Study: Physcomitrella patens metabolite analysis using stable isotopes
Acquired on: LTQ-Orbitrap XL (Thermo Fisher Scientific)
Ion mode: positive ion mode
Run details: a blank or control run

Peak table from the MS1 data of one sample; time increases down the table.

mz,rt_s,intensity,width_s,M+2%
645.594,3108,1.2e4,142,-
188.643,3108,7.1e3,23,-
188.613,3108,7.1e3,10,-
428.373,3108,6.5e3,21,-
606.349,3110,1.2e4,248,-
496.312,3110,1.1e4,257,-
562.395,3110,1.1e4,87,-
548.379,3110,1.0e4,631,-
181.122,3110,9.9e3,34,-
188.629,3110,9.6e3,82,-
584.416,3110,8.1e3,42,-
188.640,3110,8.0e3,31,-
188.615,3110,7.6e3,50,-
456.280,3110,7.3e3,31,-
676.390,3110,6.2e3,18,-
516.426,3113,1.3e4,266,-
534.291,3113,1.3e4,87,-
644.473,3113,1.3e4,216,-
715.591,3113,1.2e4,129,-
642.458,3113,1.2e4,229,-
614.426,3113,1.0e4,111,-
646.452,3113,1.0e4,50,-
678.406,3113,9.7e3,18,-
658.509,3113,9.6e3,21,-
574.468,3113,8.9e3,50,-
552.302,3113,8.8e3,82,-
438.233,3113,8.3e3,29,-
616.406,3113,8.2e3,42,-
516.281,3113,6.9e3,16,-
630.458,3115,1.3e4,255,-
702.515,3115,1.3e4,116,-
504.353,3115,1.3e4,129,-
634.380,3115,1.2e4,171,-
602.426,3115,1.2e4,147,-
580.369,3115,1.1e4,147,-
744.525,3115,1.1e4,37,-
600.411,3115,1.1e4,218,-
636.395,3115,1.1e4,253,-
632.473,3115,1.0e4,18,-
642.530,3115,9.7e3,90,-
